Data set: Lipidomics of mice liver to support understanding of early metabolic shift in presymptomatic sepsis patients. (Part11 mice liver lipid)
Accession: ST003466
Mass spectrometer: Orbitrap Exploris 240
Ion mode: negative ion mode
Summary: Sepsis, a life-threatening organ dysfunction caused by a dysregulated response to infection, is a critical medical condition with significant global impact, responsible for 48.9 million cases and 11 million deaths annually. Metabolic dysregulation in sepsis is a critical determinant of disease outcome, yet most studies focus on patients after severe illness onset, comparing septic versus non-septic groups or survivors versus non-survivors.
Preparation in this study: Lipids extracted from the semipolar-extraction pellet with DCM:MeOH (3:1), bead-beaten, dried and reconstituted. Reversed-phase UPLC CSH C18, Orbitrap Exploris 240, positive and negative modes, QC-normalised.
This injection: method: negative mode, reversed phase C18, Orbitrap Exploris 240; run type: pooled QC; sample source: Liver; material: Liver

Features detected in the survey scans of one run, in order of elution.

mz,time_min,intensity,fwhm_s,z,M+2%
226.966,14.45,3.7e5,37,-,-
878.216,14.45,3.6e5,4,1,-
1299.219,14.45,3.6e5,11,-,-
877.216,14.45,3.6e5,3,-,-
1431.323,14.45,3.4e5,3,1,67
803.196,14.45,3.2e5,4,1,34
1264.141,14.45,2.9e5,5,1,90
576.863,14.45,2.9e5,7,-,-
650.868,14.45,2.8e5,13,-,-
248.900,14.45,2.4e5,4,-,-
206.997,14.45,2.2e5,3,-,-
349.093,14.45,2.0e5,3,-,-
349.342,14.45,2.0e5,3,-,-
1475.213,14.45,1.8e5,7,1,-
951.234,14.45,1.8e5,5,-,-
1010.132,14.45,1.7e5,8,1,-
724.805,14.45,1.6e5,6,-,-
227.492,14.45,1.6e5,5,-,-
1233.256,14.46,1.2e6,5,-,-
378.918,14.46,8.2e5,82,-,-
1367.153,14.46,6.7e5,33,-,-
446.905,14.46,5.6e5,7,-,-
1025.253,14.46,4.3e5,4,1,-
1358.187,14.46,4.3e5,5,-,-
952.236,14.46,2.6e5,5,-,-
1382.218,14.46,1.8e5,18,-,-
1488.298,14.46,1.7e5,8,-,-
356.923,14.46,1.6e5,5,-,-
598.854,14.46,1.6e5,5,-,-
1234.257,14.47,1.5e6,5,1,80
1252.215,14.47,1.4e6,14,-,-
1471.310,14.47,4.8e5,6,-,-
582.880,14.47,3.2e5,54,-,-
1343.262,14.47,2.9e5,5,-,-
895.153,14.49,1.6e5,2,-,-
1434.213,14.50,2.9e5,24,1,-
436.877,14.50,1.6e5,56,-,-
1361.209,14.54,6.5e5,7,1,-
256.955,14.54,1.7e5,10,-,-
1283.194,14.55,5.9e5,10,1,-
1306.203,14.55,2.5e5,7,-,-
694.635,14.56,7.2e5,4,1,21
1313.194,14.56,4.8e5,34,-,-
684.607,14.56,2.7e5,4,1,39
1377.245,14.56,1.7e5,9,1,-
1253.214,14.57,6.3e5,23,-,-
1315.209,14.57,2.4e5,8,1,55
1119.209,14.57,1.8e5,8,-,-
1233.257,14.58,1.6e6,5,1,-
311.169,14.58,2.8e5,421,-,-
1260.345,14.58,1.9e5,3,1,84
1331.306,14.59,1.2e6,5,1,-
1116.212,14.59,3.7e5,6,1,-
1115.212,14.59,3.2e5,8,-,-
668.620,14.59,2.0e5,4,1,-
1097.202,14.60,9.9e5,6,-,-
1025.162,14.60,5.3e5,10,1,101
1383.297,14.60,5.3e5,5,1,56
1302.246,14.60,3.8e5,7,1,-
1381.304,14.60,3.3e5,4,1,-
1425.337,14.60,2.1e5,4,1,102
1099.201,14.62,1.1e6,7,-,-
1225.226,14.62,5.1e5,6,1,62
1101.201,14.62,4.2e5,6,1,-
1224.229,14.62,4.0e5,6,-,-
1223.229,14.62,3.2e5,6,-,-
1305.236,14.62,2.2e5,7,-,-
706.636,14.63,2.0e5,4,1,-
697.610,14.64,2.2e5,5,1,-
670.591,14.66,5.4e5,5,1,33
1473.119,14.66,2.1e5,8,-,-
240.059,14.67,1.7e6,3,1,-
1293.226,14.67,1.4e6,4,1,-
241.056,14.67,1.3e6,3,-,-
1483.343,14.67,9.4e5,3,1,101
298.046,14.67,7.5e5,3,-,-
203.087,14.67,6.8e5,4,-,-
1482.343,14.67,6.4e5,5,-,-
387.097,14.67,6.0e5,4,1,29
514.893,14.67,4.8e5,54,-,-
299.043,14.67,4.5e5,3,-,-
1495.359,14.67,3.7e5,3,1,94
877.215,14.67,3.5e5,4,1,66
1470.124,14.67,3.2e5,3,2,-
520.910,14.67,3.1e5,8,-,-
203.074,14.67,3.0e5,3,-,-
201.071,14.67,2.1e5,4,-,-
424.911,14.67,1.9e5,5,-,-
232.915,14.67,1.8e5,56,-,-
259.934,14.67,1.7e5,15,-,-
1174.290,14.68,1.2e6,4,1,67
1173.288,14.68,9.5e5,4,-,-
1247.305,14.68,4.0e5,3,1,79
951.233,14.68,3.9e5,4,1,73
1099.273,14.68,3.4e5,4,1,77
1239.144,14.68,2.6e5,5,-,-
492.899,14.68,2.0e5,5,-,-
1475.236,14.68,1.8e5,2,-,-
1224.132,14.68,1.7e5,5,-,-
1027.250,14.68,1.6e5,4,-,-
1312.185,14.69,5.0e5,4,1,28
1236.149,14.69,4.3e5,4,1,-
743.139,14.70,1.6e6,6,1,56
368.889,14.70,3.1e5,56,-,-
1287.281,14.73,1.7e5,3,1,-
1375.245,14.75,2.5e5,12,1,76
1289.280,14.75,2.0e5,3,1,45
1451.263,14.75,1.7e5,8,1,-
1433.212,14.75,1.7e5,22,-,-
1437.210,14.76,2.4e5,9,1,-
1313.206,14.76,2.3e5,11,-,-
210.950,14.78,2.0e5,8,-,-
299.002,14.78,1.6e5,8,-,-
493.242,14.79,1.7e5,7,1,-
1174.291,14.80,3.9e5,5,1,60
1173.289,14.80,3.3e5,5,-,-
341.049,14.80,1.6e5,9,-,-
1301.244,14.81,4.1e5,10,1,107
1246.234,14.81,1.9e5,4,-,-
1225.227,14.82,5.1e5,8,1,63
1223.228,14.82,3.6e5,9,1,-
1314.210,14.82,1.7e5,8,1,48
1098.202,14.83,1.2e6,6,1,63
1097.201,14.83,1.1e6,6,-,-
1405.327,14.83,7.1e5,3,1,-
1286.194,14.83,4.5e5,10,-,-
875.145,14.83,3.7e5,6,1,68
1312.200,14.83,3.3e5,12,-,-
1417.226,14.83,1.9e5,3,1,-
1306.204,14.83,1.9e5,9,-,-
1176.179,14.84,5.0e5,6,-,-
1456.318,14.84,3.0e5,3,1,85
1440.193,14.85,6.1e5,22,-,-
1087.128,14.85,5.9e5,6,1,42
1085.128,14.85,5.9e5,7,-,-
1026.163,14.85,4.7e5,7,-,-
803.105,14.85,3.4e5,7,1,67
1372.150,14.85,2.0e5,5,1,20
1455.320,14.85,1.8e5,3,-,-
1253.218,14.87,4.9e5,7,1,25
1029.159,14.87,1.8e5,7,1,-
225.025,14.88,1.4e6,3,-,-
240.059,14.88,6.3e5,3,1,-
1443.188,14.88,4.0e5,21,-,-
1247.306,14.88,3.0e5,3,1,103
1025.251,14.88,2.5e5,5,1,72
1499.159,14.88,2.3e5,9,-,-
1487.289,14.88,2.2e5,7,1,-
1439.193,14.89,4.6e5,22,-,-
241.056,14.89,4.5e5,3,-,-
298.047,14.89,4.3e5,4,-,-
299.043,14.89,3.0e5,3,-,-
951.234,14.89,2.7e5,5,1,69
1321.328,14.89,1.6e5,4,1,-
877.214,14.89,1.6e5,3,1,-
1337.269,14.90,1.4e6,9,1,-
684.606,14.90,8.3e5,4,1,38
1441.191,14.91,6.9e5,21,1,-
711.626,14.91,2.7e5,5,1,-
1444.185,14.91,2.3e5,20,1,-
1375.247,14.93,2.2e5,9,-,-
461.116,14.95,2.6e5,6,1,27
1224.228,14.95,2.2e5,5,1,100
1454.260,14.95,1.8e5,8,1,33
1304.242,14.96,1.9e5,5,1,31
493.242,14.96,1.8e5,8,1,-
1223.228,14.96,1.7e5,5,-,-
210.950,14.96,1.6e5,9,-,-
743.139,15.06,9.1e5,8,1,54
1278.302,15.06,3.7e5,7,1,82
241.056,15.06,3.1e5,4,-,-
1277.301,15.06,2.6e5,12,-,-
1026.253,15.06,1.8e5,3,1,54
1321.329,15.06,1.6e5,4,1,-
297.047,15.07,1.2e6,4,-,-
224.027,15.07,1.2e6,4,1,6
225.025,15.07,8.9e5,4,-,-
240.058,15.07,3.4e5,4,-,-
298.047,15.07,2.2e5,4,-,-
1025.252,15.07,1.7e5,4,-,-
1487.288,15.09,1.8e5,13,1,-
1481.345,15.09,1.6e5,7,-,-
1421.949,15.16,7.5e5,5,1,44
1443.932,15.16,2.7e5,5,1,45
221.025,15.19,3.3e5,229,-,-
210.950,15.19,2.0e5,7,-,-
256.955,15.19,1.7e5,8,-,-
299.002,15.20,2.3e5,7,-,-
493.242,15.20,2.3e5,7,1,-
1469.947,15.22,1.1e6,5,1,43
723.478,15.23,1.8e5,5,2,-
224.027,15.24,7.9e5,4,1,-
1026.163,15.24,2.6e5,5,1,53
1025.162,15.24,2.1e5,6,-,-
313.078,15.25,1.1e6,4,1,13
297.047,15.25,7.4e5,4,-,-
225.025,15.25,5.8e5,4,-,-
240.058,15.25,2.3e5,4,-,-
241.056,15.25,1.9e5,4,-,-
1473.980,15.27,3.5e5,5,1,47
1423.964,15.41,2.9e5,5,1,40
239.060,15.42,1.0e6,4,-,-
313.078,15.42,7.1e5,4,1,14
224.027,15.42,4.5e5,4,1,6
297.047,15.42,4.3e5,4,-,-
225.025,15.42,3.1e5,4,-,-
1449.980,15.44,1.3e6,5,1,38
1471.962,15.44,3.9e5,5,1,49
313.078,15.58,4.6e5,5,-,-
297.047,15.58,2.7e5,4,-,-
224.027,15.58,2.3e5,4,-,-
225.025,15.58,1.9e5,4,-,-
1451.996,15.65,2.9e5,5,1,49
223.028,15.72,1.1e6,4,-,-
224.027,15.72,1.7e5,3,-,-
297.047,15.73,1.7e5,4,-,-
223.028,15.86,7.1e5,5,-,-
493.242,16.41,2.4e5,158,1,-
377.273,18.44,1.9e5,325,1,-
296.890,19.42,2.2e5,211,-,-
323.909,19.74,1.8e5,226,-,-
394.891,20.01,2.1e5,3,-,-
231.932,20.12,2.7e5,243,-,-
238.932,20.21,5.2e5,256,-,-
537.901,20.29,2.3e5,115,-,-
265.951,20.54,3.0e5,177,-,-
308.916,20.58,2.1e5,199,-,-
333.938,20.59,3.3e5,169,-,-
469.913,20.68,2.4e5,118,-,-
527.872,20.76,1.6e5,154,-,-
435.894,20.80,2.1e5,139,-,-
401.925,20.85,2.6e5,146,-,-
568.840,20.86,1.9e5,153,-,-
240.929,20.93,1.7e5,219,-,-
299.919,20.94,1.8e5,159,-,-
500.852,20.95,1.6e5,126,-,-
367.906,20.96,3.7e5,157,1,-
306.919,20.97,6.6e5,230,-,-
442.894,20.97,4.6e5,118,-,-
605.888,20.97,2.8e5,85,-,-
503.881,20.97,2.5e5,87,-,-
512.878,20.97,1.8e5,96,-,-
595.859,20.97,1.7e5,113,-,-
648.853,20.97,1.7e5,9,-,-
578.869,20.98,5.9e5,87,-,-
510.881,20.98,5.4e5,111,-,-
646.856,20.98,5.2e5,52,-,-
374.906,20.98,4.6e5,190,-,-
741.861,20.98,1.9e5,23,-,-
580.866,20.98,1.9e5,92,-,-
444.891,20.98,1.8e5,98,-,-
636.827,20.98,1.8e5,109,-,-
714.843,21.00,4.7e5,9,-,-
782.830,21.00,4.5e5,7,1,37
673.875,21.00,2.5e5,65,-,-
556.874,21.00,1.8e5,4,-,-
352.912,21.00,1.8e5,5,-,-
376.903,21.00,1.7e5,113,-,-
760.837,21.00,1.6e5,5,1,53
566.903,21.01,5.8e5,6,1,16
850.817,21.01,3.2e5,6,-,-
439.888,21.01,2.3e5,4,-,-
918.806,21.01,1.9e5,7,-,-
809.847,21.01,1.7e5,10,-,-
716.841,21.01,1.7e5,17,-,-
507.876,21.01,1.6e5,7,-,-
643.851,21.01,1.6e5,4,-,-
656.885,21.02,1.6e6,5,1,7
362.941,21.02,1.5e6,8,1,15
724.872,21.02,1.2e6,5,1,5
792.859,21.02,1.0e6,5,1,-
294.953,21.02,9.2e5,9,-,-
604.871,21.02,7.8e5,5,-,-
860.847,21.02,6.9e5,5,1,-
672.859,21.02,6.6e5,5,-,-
740.846,21.02,6.3e5,5,-,-
536.884,21.02,5.8e5,5,-,-
235.926,21.02,5.5e5,10,-,-
430.928,21.02,5.3e5,7,1,12
634.890,21.02,4.9e5,7,1,21
702.877,21.02,4.8e5,5,1,16
928.835,21.02,4.4e5,5,-,-
498.916,21.02,4.4e5,7,1,17
876.821,21.02,4.3e5,5,1,20
468.896,21.02,4.2e5,7,-,-
854.829,21.02,4.0e5,5,1,-
770.864,21.02,3.3e5,6,1,-
944.808,21.02,3.2e5,5,-,-
866.796,21.02,3.0e5,7,1,-
838.852,21.02,2.8e5,6,1,30
906.840,21.02,2.6e5,5,-,-
996.823,21.02,2.6e5,5,-,-
1012.796,21.02,2.6e5,4,1,-
343.995,21.02,2.5e5,14,-,-
400.909,21.02,2.5e5,5,-,-
986.794,21.02,2.3e5,5,-,-
371.901,21.02,2.3e5,11,-,-
870.803,21.02,2.2e5,5,1,-
974.826,21.02,2.0e5,5,-,-
824.809,21.02,2.0e5,5,1,30
1064.810,21.02,2.0e5,4,-,-
575.863,21.02,1.8e5,5,-,-
1080.784,21.02,1.7e5,5,-,-
828.824,21.02,1.7e5,5,-,-
912.790,21.02,1.6e5,7,-,-
1058.791,21.02,1.6e5,5,-,-
1132.798,21.02,1.6e5,3,-,-
847.811,21.02,1.6e5,7,1,-
202.079,21.03,1.2e6,12,1,-
808.833,21.03,4.9e5,5,-,-
1002.773,21.03,1.8e5,5,-,-
332.922,21.03,1.7e5,7,-,-
650.867,21.04,6.1e5,7,1,-
718.854,21.04,5.3e5,7,1,-
310.931,21.04,4.7e5,11,-,-
786.841,21.04,4.4e5,6,1,21
203.087,21.04,3.0e5,14,-,-
922.816,21.04,2.6e5,6,1,-
798.808,21.04,2.5e5,7,-,-
934.785,21.04,2.4e5,7,-,-
990.803,21.04,2.0e5,5,-,-
780.825,21.04,1.7e5,9,1,-
938.790,21.04,1.6e5,5,1,-
226.966,21.05,1.0e6,11,1,17
582.880,21.05,7.4e5,7,1,-
378.918,21.05,6.8e5,9,-,-
514.893,21.05,5.8e5,7,-,-
446.905,21.05,5.0e5,7,-,-
526.867,21.05,2.1e5,7,-,-
734.829,21.05,2.0e5,7,-,-
295.955,21.05,1.9e5,7,-,-
802.816,21.05,1.9e5,6,-,-
860.786,21.05,1.9e5,5,-,-
666.842,21.05,1.7e5,7,-,-
950.761,21.05,1.6e5,5,-,-
254.917,21.06,3.3e5,11,-,-
322.904,21.06,2.4e5,9,-,-
458.879,21.06,2.3e5,7,-,-
390.892,21.06,2.2e5,7,-,-
730.828,21.06,2.0e5,3,-,-
598.854,21.06,1.9e5,7,-,-
792.797,21.06,1.7e5,7,-,-
724.811,21.08,1.8e5,7,-,-
594.854,21.09,2.2e5,5,-,-
656.825,21.11,1.6e5,9,-,-
420.841,21.12,1.7e5,9,-,-
217.866,21.12,1.6e5,4,-,-
235.926,21.19,1.4e6,3,1,-
239.949,21.19,9.7e5,3,-,-
225.897,21.19,6.7e5,3,-,-
352.853,21.19,6.7e5,5,-,-
660.709,21.19,5.2e5,5,-,-
205.988,21.19,4.9e5,7,-,-
469.781,21.19,4.4e5,7,-,-
215.868,21.19,4.3e5,3,-,-
500.784,21.19,4.2e5,7,-,-
229.921,21.19,2.7e5,3,-,-
241.946,21.19,2.7e5,3,-,-
304.869,21.19,2.2e5,5,-,-
231.917,21.19,1.8e5,3,-,-
227.894,21.19,1.8e5,3,-,-
420.841,21.19,1.8e5,3,-,-
247.983,21.19,1.7e5,5,-,-
272.959,21.23,1.6e5,26,1,-
204.957,21.23,1.6e5,27,-,-
249.978,21.27,3.1e5,3,-,-
249.978,21.42,2.8e5,4,-,-
352.853,21.42,2.1e5,3,-,-
249.978,21.60,4.4e5,3,-,-
235.926,21.60,3.8e5,3,-,-
249.978,21.79,4.2e5,3,-,-
235.926,21.79,4.2e5,3,-,-
225.897,21.79,2.1e5,3,-,-
239.949,21.79,1.7e5,3,-,-
249.978,21.98,1.9e5,3,-,-
